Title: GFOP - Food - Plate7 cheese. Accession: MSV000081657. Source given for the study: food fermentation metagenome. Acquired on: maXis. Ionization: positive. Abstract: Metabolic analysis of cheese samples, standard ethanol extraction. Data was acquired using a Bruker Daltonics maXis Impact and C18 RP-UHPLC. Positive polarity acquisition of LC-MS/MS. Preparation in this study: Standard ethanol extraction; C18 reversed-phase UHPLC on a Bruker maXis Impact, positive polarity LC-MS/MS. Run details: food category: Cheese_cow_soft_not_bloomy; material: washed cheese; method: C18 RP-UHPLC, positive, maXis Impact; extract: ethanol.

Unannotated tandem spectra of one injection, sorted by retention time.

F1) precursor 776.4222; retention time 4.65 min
strong (>30%): 583.3236 245.1124
medium (5-30%): 726.4204 725.4116 708.4022 707.4076 626.3491 584.3257 555.3308 527.2866 496.3116 472.2914 455.2622 427.2672 397.2458 395.2627 355.1594 342.1804 331.1605 298.1763 296.1949 246.1143 230.1130 197.1274
weak (<5%): 682.3847 627.3525 624.3752 608.3409 486.2651 430.2309 356.1478 195.0764 169.1338 148.0590 101.0705 70.0660

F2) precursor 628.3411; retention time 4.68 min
strong (>30%): 584.3270 583.3244 455.2650 342.1809 227.1024 199.1075 171.1486 150.0582
medium (5-30%): 585.3308 566.2989 556.3317 555.3298 486.2710 475.2228 473.2950 472.2926 456.2692 428.2727 427.2701 405.2126 358.2117 343.1841 340.6897 326.1718 292.1642 249.1264 245.1280 228.1055 217.1332 199.1438 195.1118 133.0312 120.0805 104.0525 72.0821 70.0661

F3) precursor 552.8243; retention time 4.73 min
strong (>30%): 221.0923 193.0972 136.0756
medium (5-30%): 529.3483 515.3718 514.3705 401.2892 371.1944 288.2010 271.1776 258.1081 253.1678 249.1609 243.1332 240.0982 215.1402 214.1560 194.1014 175.1183 137.0793 86.0967
weak (<5%): 512.3256 442.7776 402.2876 384.2618 353.1868 335.1819 334.1756 289.2078 259.1132 199.1814 197.1307 147.0752 129.0645 115.0869 101.0702

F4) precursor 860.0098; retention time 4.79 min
strong (>30%): 860.0107 851.0052 850.5035 731.4581 730.9568 615.8752 441.3098 258.1098 231.1712 230.1151 197.1291 169.1348
medium (5-30%): 851.5048 801.4704 800.9683 744.9258 744.4249 731.9576 672.9141 672.4172 616.3757 567.3174 559.3316 510.8062 454.2339 437.2072 436.2218 409.2117 355.1632 338.1378 310.2137 240.0994 213.0887 212.1048 211.1454 183.1493

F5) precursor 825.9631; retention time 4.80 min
strong (>30%): 725.4246 583.3250 344.1839 296.1981 227.1025
medium (5-30%): 726.4304 708.4186 707.4125 627.3551 626.3535 608.3552 584.3301 555.3317 496.3118 485.2458 472.2953 472.2519 455.2677 455.2301 430.2358 427.2734 397.2509 395.2664 345.1872 342.1807 331.1630 298.1793 245.1321 230.1173 229.1192 201.1258 199.1088 197.1278 169.1334 136.0768 119.0821

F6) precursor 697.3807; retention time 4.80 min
strong (>30%): 229.1196 201.1245
medium (5-30%): 697.3854 695.4295 583.8281 583.3381 582.3430 567.2825 471.2243 470.2624 469.2587 358.1386 357.1789 342.2041 324.1935 313.1563 244.0944 230.1232 228.1352 211.1100 202.1267 200.1412 183.1135 156.1031 120.0821 86.0972
weak (<5%): 456.2478 454.1980 452.2331 393.2166 253.1685 226.0838 216.1001 185.1657 166.0869 102.0561

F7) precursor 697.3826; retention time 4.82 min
strong (>30%): 229.1201 201.1244
medium (5-30%): 695.4304 583.3394 582.3454 471.2251 470.2623 469.2591 452.2331 358.1386 357.1799 342.2050 324.1952 313.1564 253.1665 244.0943 230.1224 228.1356 211.1086 202.1284 200.1407 183.1137 156.1038 120.0817 102.0560 86.0974
weak (<5%): 697.3823 584.3094 583.8284 567.2823 454.1999 393.2161 340.1549 216.0991 184.1151 166.0868

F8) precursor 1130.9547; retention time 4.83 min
strong (>30%): 1130.9563 730.3931 617.3085 600.2828 470.2383 359.2132 357.1539 342.1810 315.1473 243.1092 228.1357 159.0923
medium (5-30%): 1086.9218 1054.2357 1053.8961 731.3910 713.3675 685.3772 618.3151 589.3140 583.2545 545.3135 504.2239 503.2661 487.1998 471.2446 453.2109 443.2036 424.1893 414.2159 390.1804 341.2187 261.1263 231.1706 200.1399 130.0665

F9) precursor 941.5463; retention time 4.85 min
strong (>30%): 941.5463 421.1761 292.1318 136.0768
medium (5-30%): 883.5071 883.0055 882.5043 826.9652 826.4630 825.9616 795.9826 795.4825 787.4063 769.4190 731.9626 731.4612 731.3887 730.9594 730.3847 672.4191 617.2995 616.3781 615.8777 441.3118 422.1788 324.2315 310.2147 293.1347 275.1052 258.1106 231.1726 211.1459 197.1300 183.1511 181.0988 169.1349

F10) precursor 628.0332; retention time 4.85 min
strong (>30%): 421.1764 292.1319 231.1728 181.0986 136.0766
medium (5-30%): 617.2964 598.8295 559.3360 518.2314 511.3086 510.8081 422.1802 410.2558 404.1471 310.2145 293.1349 275.1053 264.1369 258.1098 258.0801 241.0830 232.1770 230.1147 211.1465 197.1307 183.1506 182.1015 169.1350 137.0794 118.0866 86.0979 70.0665
weak (<5%): 626.3854 496.8119 393.2372 280.1679

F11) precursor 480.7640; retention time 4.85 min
strong (>30%): 136.0766
medium (5-30%): 457.7371 421.1736 338.1403 292.1307 275.1075 181.0989 169.1361 147.0461 137.0795 119.0502 86.0979 84.0452 70.0662
weak (<5%): 472.2379 458.7414 458.2398 437.2303 436.7234 429.2271 424.1955 422.1796 409.2058 404.1496 352.6677 293.1356 258.1100 258.0802 241.0871 227.1013 212.1056 202.0892 182.1040 167.0841 127.0892 91.0546

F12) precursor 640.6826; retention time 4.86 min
strong (>30%): 181.0988 136.0765
medium (5-30%): 292.1319 275.1044 264.1394 169.1349 147.0453 137.0804 119.0494 86.0982
weak (<5%): 640.6796 635.8239 595.3275 421.1748 358.2007 293.1361 258.0788 230.1165 227.1051 202.0874 197.1277 182.1016 120.0805

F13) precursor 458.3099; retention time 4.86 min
strong (>30%): 376.2017 364.2382 251.1521
medium (5-30%): 377.2049 365.2415 324.2322 279.1494 261.1376 252.1541 234.1259 233.1417 223.1568 211.1460 183.1505 178.1353 166.0621 132.1029 110.0723 86.0979 70.0666
weak (<5%): 433.2994 432.3021 421.2863 366.2443 346.2262 342.2416 319.2149 273.6942 245.1885 235.1292 224.1618 217.1523 184.1537 167.0660 138.0658 116.0724

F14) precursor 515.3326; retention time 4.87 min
strong (>30%): 478.2831 365.1974 183.1510 110.0723
medium (5-30%): 489.2869 479.2856 462.2540 461.2885 450.2877 393.2410 392.2341 374.2230 366.2003 348.1775 347.1867 342.2431 330.1623 288.1720 279.1487 261.1381 251.1530 245.1884 233.1416 223.1586 211.1462 200.1409 132.1032 86.0980 70.0666
weak (<5%): 393.7435 376.2035 337.2024 330.7175 325.1912 184.1548 138.0679

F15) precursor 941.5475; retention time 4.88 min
strong (>30%): 941.5466 421.1769 292.1325 136.0770
medium (5-30%): 883.5100 883.0074 882.5045 826.9670 826.4662 825.9642 795.4825 787.4096 769.4207 731.9635 731.4619 731.3921 730.9607 730.3855 672.4210 617.3023 615.8793 518.2305 441.3120 422.1793 324.2323 310.2156 293.1350 275.1057 264.1378 258.1103 231.1723 211.1462 197.1302 183.1512 181.0989 169.1355

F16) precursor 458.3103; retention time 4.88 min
strong (>30%): 376.2013 364.2383 251.1530
medium (5-30%): 377.2053 365.2410 346.2282 279.1490 261.1386 252.1543 234.1260 233.1437 223.1583 211.1467 183.1514 178.1354 166.0625 132.1028 110.0721 86.0985 70.0673
weak (<5%): 433.2946 432.3015 421.2868 342.2409 325.2324 324.2306 319.2183 296.2327 280.1548 262.1392 245.1914 217.1522 212.1480 184.1542 167.0669 138.0686

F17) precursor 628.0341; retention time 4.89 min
strong (>30%): 421.1768 292.1334 181.0992 136.0772 86.0981
medium (5-30%): 617.3007 598.8354 518.2337 510.8090 478.2764 422.1805 410.2663 404.1483 393.2502 342.2481 326.1753 310.2171 293.1385 275.1071 264.1377 258.1113 258.0798 231.1735 230.1170 227.1040 211.1462 197.1315 185.1668 183.1518 182.0994 169.1345 137.0805 120.0844 118.0850 72.0826 70.0668

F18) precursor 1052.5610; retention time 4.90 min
strong (>30%): 1052.5604 736.3843 735.3814 491.2569
medium (5-30%): 888.4813 887.4785 807.4227 806.4194 788.4087 737.3877 641.3384 638.3270 571.3025 570.3001 563.3128 562.3099 534.3145 492.2600 473.2450 471.2304 415.2393 326.1751 318.1850 316.1693 265.1577 247.1467 245.1313 227.1054 217.1359 120.0821
weak (<5%): 789.4114 542.2733 493.2617 472.2330 327.1781 219.1513

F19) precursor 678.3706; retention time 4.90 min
strong (>30%): 621.3591 491.2566 326.1754 227.1051 199.1102
medium (5-30%): 623.3618 622.3629 604.3309 594.3680 593.3632 551.3248 550.3210 546.2936 533.2971 522.3258 492.2596 481.7741 473.2469 471.2307 451.2519 434.2261 360.2122 359.7101 327.1774 311.1828 298.1797 265.1576 259.1581 245.1309 228.1080 217.1354 166.0887 120.0823 72.0827 70.0670
weak (<5%): 546.7938

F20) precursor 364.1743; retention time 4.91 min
strong (>30%): 326.1485 120.0822
medium (5-30%): 326.6505 317.1429 285.1309 121.0856 103.0556
weak (<5%): 349.1508 344.1343 341.1531 340.1461 335.1541 327.1501 319.1009 301.0913 284.1352 275.1313 262.1260 244.1029 235.0955 230.1024 228.1043 227.0985 222.1048 221.0956 213.1007 171.0801 166.0893 93.0716 91.0553 72.0824

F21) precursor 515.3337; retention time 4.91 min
strong (>30%): 478.2831 365.1976 347.1891 183.1510 110.0724
medium (5-30%): 489.2927 479.2852 461.2549 450.2895 393.2445 374.2210 367.1981 366.2007 348.1759 342.2451 337.2004 336.7000 330.1622 325.1909 251.1532 245.1888 233.1453 223.1587 211.1464 132.1051 86.0985 70.0671
weak (<5%): 460.2707 433.2585 393.7465 376.2018 346.2323 288.1716 279.1539 228.1331 212.1429

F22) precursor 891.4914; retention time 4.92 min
strong (>30%): 726.4312 725.4290 707.4193 626.3597 583.3317 475.2291 331.1645 326.1752 296.2004 230.1165 227.1054
medium (5-30%): 809.4334 727.4380 708.4202 682.4021 627.3630 624.3757 608.3484 584.3358 555.3383 527.2928 496.3191 476.2309 472.2980 455.2712 430.2375 397.2502 395.2704 367.2749 342.1847 332.1672 298.1780 249.1297 199.1103 197.1318 169.1358

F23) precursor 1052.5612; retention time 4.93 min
strong (>30%): 1052.5605 736.3851 735.3819 491.2574 326.1757
medium (5-30%): 888.4821 887.4788 807.4235 806.4201 788.4094 737.3880 641.3391 638.3276 571.3035 570.3005 563.3134 562.3104 534.3152 492.2603 473.2455 471.2307 415.2402 327.1787 318.1857 316.1696 265.1584 247.1472 245.1316 227.1057 217.1364 120.0823
weak (<5%): 542.2979 542.2743 493.2629 472.2342 219.1519

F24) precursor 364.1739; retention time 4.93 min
strong (>30%): 326.1489 120.0822
medium (5-30%): 349.1526 326.6513 317.1440 285.1316 222.1037 121.0852 103.0554
weak (<5%): 358.1652 344.1346 341.1535 340.1451 335.1559 327.1551 319.1019 301.0873 294.1348 284.1363 275.1316 271.1334 262.1254 244.1016 236.1065 228.1046 221.0960 219.1514 171.0788 93.0711 72.0828

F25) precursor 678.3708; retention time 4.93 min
strong (>30%): 622.3643 621.3591 326.1767 227.1049 199.1100
medium (5-30%): 594.3686 593.3609 551.3245 550.3193 546.2939 523.3286 522.3270 492.2622 491.2569 471.2329 451.2491 434.2285 360.2102 359.7101 311.6857 311.1854 298.1821 287.1521 265.1582 249.1628 245.1307 229.1202 228.1091 217.1353 201.1265 166.0878 136.0769 120.0822 86.0985 72.0821 70.0674

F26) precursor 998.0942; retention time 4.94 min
strong (>30%): 998.0925 534.2632 405.2191 258.1118
medium (5-30%): 940.0522 939.5536 939.0515 900.4939 883.5112 883.0096 882.5078 859.5126 844.4749 843.4742 731.9666 731.4637 730.9628 730.3881 615.8799 535.2669 506.2690 442.3164 441.3132 421.1779 406.2206 324.2326 310.2168 292.1331 277.1580 249.1629 231.1737 230.1157 211.1470 197.1306 136.0766 101.0722

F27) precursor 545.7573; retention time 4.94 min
strong (>30%): 545.7584 472.2225 413.6815 400.1847 399.6839 358.1652 120.0823
medium (5-30%): 473.2259 472.7235 449.7231 449.2216 423.6915 423.1879 422.6893 414.6803 414.1842 400.6866 398.6892 392.6898 390.6750 359.1649 358.6657 349.1621 348.6676 335.6599 335.1634 326.1522 219.1537 166.0874
weak (<5%): 401.6825 391.1736 327.1618 326.6503 287.1350 220.1557 121.0889

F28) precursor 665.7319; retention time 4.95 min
strong (>30%): 622.0378 405.2202 277.1577 258.1129 249.1640 231.1732 211.1482 183.1520 169.1366 136.0769 101.0725 86.0980
medium (5-30%): 655.3825 535.2683 534.2621 511.3119 510.8108 496.8148 421.1794 406.2205 377.2235 355.1634 342.2429 310.2168 292.1333 250.1671 241.0841 240.1024 232.1782 230.1162 212.1063 197.1301 181.0992 118.0883 84.0459 70.0669

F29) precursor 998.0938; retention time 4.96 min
strong (>30%): 998.0935 534.2644 441.3141 405.2189 258.1124
medium (5-30%): 940.0554 939.5552 939.0519 900.4977 883.5119 883.0132 882.5093 844.4792 843.4719 731.4666 730.9635 730.3885 535.2673 506.2677 442.3166 421.1787 406.2218 355.1655 324.2319 310.2179 292.1328 277.1582 249.1634 245.1161 231.1740 230.1171 211.1463 197.1316 169.1361 136.0772 101.0728

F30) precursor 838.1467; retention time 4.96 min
strong (>30%): 583.3312 245.1168
medium (5-30%): 828.4429 827.4467 654.3741 653.3732 638.3599 636.3501 635.3613 584.3365 540.2867 537.3113 486.2782 472.2960 455.2719 453.2541 427.2754 425.2584 355.1657 342.1855 340.1672 296.2013 246.1199 226.1217 197.1308
weak (<5%): 682.4023 639.3597 555.3397 545.8066 456.2776 454.2570 409.2497 395.2718 173.1312 120.0827 70.0673

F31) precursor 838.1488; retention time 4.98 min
strong (>30%): 583.3342 245.1167
medium (5-30%): 828.4487 827.4434 654.3782 653.3755 639.3672 638.3638 635.3591 620.3484 584.3360 555.3372 537.3068 472.3039 455.2722 454.2577 453.2538 427.2783 425.2566 355.1678 342.1862 340.1682 296.2020 246.1194 226.1226 197.1320
weak (<5%): 682.3992 636.3477 625.3751 540.2852 486.2808 456.2784 409.2503 373.1783 173.1319 120.0815

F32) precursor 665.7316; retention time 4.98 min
strong (>30%): 622.0397
medium (5-30%): 654.3864 647.3590 623.0378 583.3393 421.1765 405.2257 342.2453 342.1880 292.1315 277.1544 258.1155 249.1596 231.1734 230.1146 227.1793 227.1071 217.1380 211.1460 199.1838 197.1309 183.1520 181.0986 169.1360 136.0783 129.1033 120.0828 86.0982
weak (<5%): 621.9499 540.0173 534.2548 518.3138 455.2728 245.1227 199.1163 110.0740

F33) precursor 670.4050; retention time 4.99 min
strong (>30%): 622.0401 136.0777
medium (5-30%): 654.3854 648.3618 647.3512 633.0034 623.0499 534.2628 518.3081 461.2965 421.1798 405.2190 393.1705 373.2076 355.1635 342.2416 342.1935 292.1332 258.1096 230.1204 227.1810 227.1038 211.1475 199.1843 199.1446 199.1093 197.1315 183.1522 181.1024 159.0956 150.0622 132.1035 129.1042 120.0844 86.0980 70.0670

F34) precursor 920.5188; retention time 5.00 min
strong (>30%): 853.4610 340.1673 263.1437 245.1209 235.1472 217.1371 136.0771
medium (5-30%): 920.5166 853.7178 853.2142 852.9622 827.4454 816.4500 784.0918 783.7566 757.4164 756.9148 700.8690 700.3682 638.3587 633.3422 633.0101 583.3299 578.3082 530.7919 507.2718 491.2256 453.2537 425.2567 360.1988 308.2037 246.1280 236.1511 226.1203 218.1382 120.0823

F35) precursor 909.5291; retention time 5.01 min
strong (>30%): 583.3461 245.1223
medium (5-30%): 888.4991 888.0011 828.4658 827.4608 638.3760 620.3631 584.3472 555.3499 537.3222 472.3105 455.2822 453.2628 427.2852 409.2607 391.2477 355.1756 342.1932 340.1734 308.2082 296.2076 263.1488 246.1250 235.1523 217.1413 197.1351 136.0802
weak (<5%): 889.0046 756.9283 700.3856 639.3798 486.2903 395.2798 343.1978 169.1399

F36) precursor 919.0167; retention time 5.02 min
strong (>30%): 340.1746 263.1479 245.1242 235.1522 217.1413 136.0801
medium (5-30%): 853.7286 853.4785 853.2284 852.9802 827.4609 816.4658 784.1085 783.7723 757.4279 756.9335 700.3856 643.3614 638.3721 633.6919 633.3555 633.0220 583.3463 578.3173 455.2825 453.2610 425.2658 360.2076 342.1929 341.1779 246.1300 236.1542 226.1268 218.1469 120.0835 70.0686

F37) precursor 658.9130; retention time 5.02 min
strong (>30%): 574.3923 364.2483 292.1393 251.1592 211.1515 205.1048 188.0772
medium (5-30%): 575.3953 546.3965 534.3859 461.3057 452.3044 449.3170 421.2968 420.2034 402.1914 392.7716 376.2116 365.2505 336.2276 324.2406 308.2077 293.1431 252.1616 246.1318 242.1601 234.1322 223.1640 216.1058 206.1070 189.0796 183.1557 166.0669 159.0972 101.0743 86.1004

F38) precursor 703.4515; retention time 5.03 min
strong (>30%): 647.3726 421.1931 292.1436 258.1214 231.1818 227.1864 199.1902 181.1061 136.0820 86.1011
medium (5-30%): 683.4332 654.4044 648.3749 619.3776 534.2835 518.3242 510.8287 422.1964 407.2860 405.2355 404.1658 390.2585 310.2282 293.1463 275.1162 249.1726 232.1851 230.1258 228.1898 211.1542 200.1937 197.1379 183.1583 169.1419 118.0918 70.0694

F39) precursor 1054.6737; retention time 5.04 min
strong (>30%): 1054.6740 647.3732
medium (5-30%): 996.6335 996.1317 995.6287 957.5974 956.5937 941.5837 941.0834 940.0869 939.5862 939.0859 898.5970 882.5396 843.5043 731.4915 730.9900 648.3763 619.3764 534.2830 519.3230 518.3240 441.3297 421.1934 407.2855 405.2341 390.2585 324.2445 292.1438 258.1211 231.1816 227.1867 211.1549 199.1905 181.1060 136.0821

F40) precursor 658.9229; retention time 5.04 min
strong (>30%): 574.4008 364.2531 292.1434 251.1624 211.1541 205.1075 188.0800
medium (5-30%): 575.4021 546.4012 534.3941 461.3108 452.3099 421.3023 420.2095 402.1981 392.7787 376.2170 365.2549 336.2321 324.2438 308.2118 293.1459 252.1648 246.1368 242.1618 234.1345 223.1670 216.1086 206.1107 189.0833 183.1587 166.0693 159.0992 110.0768 101.0766 86.1011
